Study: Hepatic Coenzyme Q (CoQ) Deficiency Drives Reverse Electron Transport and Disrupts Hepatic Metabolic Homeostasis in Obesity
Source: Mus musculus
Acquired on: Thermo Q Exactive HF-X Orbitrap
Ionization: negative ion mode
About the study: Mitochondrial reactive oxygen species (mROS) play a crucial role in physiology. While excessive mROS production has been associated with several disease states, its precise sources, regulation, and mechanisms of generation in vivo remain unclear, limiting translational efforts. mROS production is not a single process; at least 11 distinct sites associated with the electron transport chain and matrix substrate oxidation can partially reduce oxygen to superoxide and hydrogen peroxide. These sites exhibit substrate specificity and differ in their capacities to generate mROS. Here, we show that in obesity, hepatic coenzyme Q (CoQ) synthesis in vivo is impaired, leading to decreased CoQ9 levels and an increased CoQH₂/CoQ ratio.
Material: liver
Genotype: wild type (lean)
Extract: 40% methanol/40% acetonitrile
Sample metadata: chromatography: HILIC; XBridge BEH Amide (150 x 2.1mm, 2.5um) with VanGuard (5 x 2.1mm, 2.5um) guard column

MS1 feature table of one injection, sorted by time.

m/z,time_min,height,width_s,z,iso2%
196.025,1.23,4.1e4,16,-,-
127.897,1.25,1.0e5,5,-,-
712.493,1.25,1.0e5,4,-,-
746.513,1.25,9.9e4,8,-,-
343.228,1.25,9.2e4,4,-,-
393.192,1.25,4.7e4,9,-,-
132.020,1.25,3.9e4,9,-,-
547.327,1.27,9.3e4,5,-,-
405.228,1.27,7.0e4,4,-,-
722.514,1.27,6.6e4,6,-,-
820.600,1.27,6.4e4,7,-,-
826.489,1.27,4.7e4,6,-,-
213.186,1.27,3.9e4,12,-,-
219.176,1.27,3.3e4,16,-,-
273.134,1.27,2.1e4,9,-,-
269.212,1.29,1.3e5,4,-,-
742.541,1.29,1.2e5,5,1,-
293.212,1.29,8.6e4,5,-,-
114.936,1.29,3.7e4,6,-,-
145.077,1.29,3.3e4,17,-,-
365.197,1.29,3.3e4,12,-,-
375.248,1.29,2.9e4,10,-,-
499.306,1.31,1.4e5,4,-,-
229.181,1.31,1.3e5,7,-,-
311.223,1.31,1.2e5,5,-,-
182.874,1.31,1.1e5,6,-,-
209.118,1.31,9.5e4,5,-,-
883.537,1.31,8.8e4,5,-,-
271.228,1.31,8.3e4,7,-,-
171.139,1.31,8.0e4,17,-,-
317.212,1.31,7.8e4,6,-,-
315.197,1.31,6.8e4,4,-,-
197.155,1.31,5.6e4,5,-,-
887.560,1.31,5.5e4,9,-,-
321.244,1.31,4.6e4,6,-,-
185.155,1.31,4.4e4,15,-,-
319.228,1.31,4.4e4,5,-,-
331.191,1.31,3.5e4,9,-,-
249.150,1.31,3.4e4,12,-,-
183.103,1.31,3.2e4,27,-,-
265.144,1.31,2.7e4,15,-,-
151.077,1.31,2.3e4,11,-,-
179.877,1.31,2.3e4,9,-,-
267.091,1.31,2.2e4,6,-,-
153.056,1.31,2.0e4,18,-,-
111.045,1.31,1.9e4,21,-,-
137.927,1.33,1.2e5,5,-,-
512.269,1.33,1.1e5,6,1,-
236.971,1.33,7.4e4,15,-,-
173.118,1.33,4.5e4,11,-,-
499.293,1.33,4.5e4,5,-,-
267.813,1.33,4.3e4,12,-,-
84.009,1.33,3.9e4,11,-,-
269.811,1.33,3.2e4,11,-,-
155.108,1.33,3.2e4,14,-,-
213.113,1.33,3.1e4,6,-,-
211.134,1.33,2.9e4,11,-,-
156.001,1.33,2.6e4,60,-,-
241.968,1.33,2.5e4,16,-,-
253.145,1.33,2.4e4,7,-,-
155.839,1.33,2.0e4,15,-,-
199.098,1.33,1.7e4,11,-,-
456.995,1.35,1.5e5,11,-,-
256.996,1.35,1.2e5,25,-,-
132.982,1.35,8.3e4,16,-,-
332.982,1.35,8.1e4,13,-,-
196.994,1.35,7.6e4,17,-,-
158.939,1.35,5.4e4,14,-,-
532.981,1.35,5.2e4,5,-,-
95.980,1.35,5.1e4,64,-,-
157.087,1.35,4.6e4,26,-,-
140.986,1.35,4.1e4,7,-,-
126.905,1.35,4.0e4,16,-,-
232.979,1.35,4.0e4,17,-,-
96.977,1.35,3.6e4,17,-,-
159.867,1.35,3.5e4,9,-,-
247.810,1.35,3.5e4,6,-,-
224.993,1.35,3.4e4,15,-,-
219.999,1.35,3.4e4,7,-,-
378.985,1.35,2.9e4,9,-,-
145.051,1.35,2.8e4,20,-,-
185.118,1.35,2.6e4,14,-,-
167.071,1.35,2.6e4,18,-,-
199.134,1.35,2.4e4,10,-,-
252.970,1.35,2.3e4,13,-,-
236.992,1.35,2.2e4,19,-,-
207.103,1.35,2.0e4,9,-,-
141.078,1.35,1.8e4,6,-,-
165.056,1.35,1.8e4,15,-,-
202.026,1.37,9.6e4,15,-,-
154.948,1.37,9.3e4,23,-,-
179.038,1.37,8.4e4,10,-,-
359.015,1.37,6.1e4,11,-,-
414.985,1.37,5.6e4,10,-,-
117.929,1.37,4.2e4,6,-,-
143.071,1.37,4.1e4,24,-,-
174.955,1.37,3.0e4,18,-,-
166.984,1.37,2.5e4,19,-,-
87.009,1.37,2.2e4,20,-,-
216.887,1.37,2.2e4,10,-,-
138.020,1.37,2.2e4,33,-,-
159.066,1.37,2.2e4,17,-,-
614.985,1.37,2.0e4,8,-,-
136.991,1.37,1.9e4,23,-,-
156.991,1.39,1.5e5,32,-,-
137.918,1.39,8.1e4,30,-,-
161.885,1.39,5.9e4,26,-,-
217.061,1.39,5.6e4,9,-,-
202.988,1.39,5.0e4,13,-,-
75.009,1.39,4.2e4,18,-,-
792.578,1.39,3.5e4,9,-,-
340.001,1.39,3.0e4,9,-,-
109.041,1.39,2.9e4,69,-,-
96.970,1.39,2.9e4,10,-,-
130.944,1.39,2.8e4,15,-,-
141.092,1.39,2.8e4,14,-,-
134.837,1.39,2.7e4,10,-,-
538.998,1.39,2.4e4,14,-,-
114.936,1.39,2.2e4,14,-,-
110.976,1.39,2.1e4,21,-,-
165.019,1.39,2.1e4,15,-,-
156.871,1.39,2.1e4,11,-,-
120.017,1.39,2.1e4,13,-,-
132.812,1.39,1.7e4,17,-,-
203.930,1.39,1.6e4,13,-,-
103.040,1.41,7.6e4,18,-,-
129.056,1.41,7.3e4,20,-,-
224.804,1.41,6.5e4,19,-,-
115.921,1.41,6.5e4,18,-,-
138.965,1.41,5.9e4,42,-,-
83.025,1.41,4.6e4,38,-,-
239.970,1.41,4.6e4,23,-,-
141.048,1.41,4.4e4,18,-,-
253.773,1.41,4.2e4,17,-,-
117.056,1.41,4.1e4,16,-,-
173.958,1.41,4.0e4,22,-,-
156.874,1.41,3.6e4,15,-,-
134.894,1.41,3.3e4,18,-,-
101.024,1.41,2.9e4,20,-,-
171.066,1.41,2.1e4,24,-,-
158.876,1.41,1.9e4,18,-,-
132.924,1.41,1.7e4,22,-,-
314.980,1.41,1.6e4,7,-,-
224.023,1.41,1.4e4,26,-,-
186.923,1.41,1.3e4,18,-,-
201.822,1.43,6.9e4,8,-,-
115.040,1.43,6.7e4,20,-,-
255.770,1.43,3.6e4,19,-,-
161.865,1.43,2.9e4,15,-,-
180.917,1.43,1.7e4,12,-,-
302.999,1.43,1.7e4,17,-,-
205.035,1.46,8.6e4,14,-,-
221.038,1.46,4.6e4,9,-,-
169.087,1.46,3.9e4,19,-,-
108.996,1.46,3.2e4,25,-,-
701.538,1.46,3.0e4,15,-,-
204.968,1.46,1.6e4,21,-,-
187.098,1.46,1.5e4,23,-,-
156.005,1.46,1.4e4,18,-,-
136.967,1.48,1.3e5,14,-,-
381.009,1.48,1.3e5,16,1,-
114.920,1.48,1.1e5,27,-,-
160.908,1.48,1.0e5,29,-,-
189.008,1.48,9.0e4,15,-,-
179.038,1.48,8.5e4,6,-,-
412.117,1.48,8.2e4,8,-,-
248.803,1.48,6.6e4,20,-,-
338.999,1.48,5.3e4,23,-,-
116.918,1.48,5.1e4,29,-,-
283.029,1.48,4.0e4,15,-,-
226.801,1.48,3.6e4,10,-,-
217.178,1.48,3.6e4,13,-,-
200.129,1.48,2.9e4,13,-,-
122.033,1.48,2.9e4,22,-,-
748.526,1.48,2.8e4,7,-,-
216.924,1.48,2.8e4,43,-,-
414.114,1.48,2.6e4,13,-,-
257.768,1.48,2.5e4,14,-,-
195.051,1.48,2.4e4,18,-,-
216.888,1.48,2.1e4,6,-,-
121.913,1.48,2.0e4,20,-,-
185.082,1.48,1.9e4,19,-,-
898.581,1.50,3.9e4,25,1,-
463.012,1.50,2.9e4,19,-,-
139.915,1.50,2.5e4,21,-,-
706.637,1.50,2.2e4,13,-,-
248.848,1.50,2.1e4,27,-,-
389.291,1.50,1.5e4,26,-,-
132.896,1.52,2.8e4,23,-,-
96.976,1.52,1.8e4,33,-,-
143.916,1.54,3.3e4,27,-,-
139.916,1.54,3.2e4,27,-,-
232.764,1.56,1.5e5,21,-,-
230.766,1.56,1.2e5,21,-,-
234.762,1.56,1.1e5,21,-,-
158.909,1.56,1.0e5,19,-,-
92.977,1.56,4.9e4,30,-,-
236.759,1.56,3.8e4,19,-,-
134.837,1.56,3.3e4,18,-,-
132.840,1.56,2.7e4,21,-,-
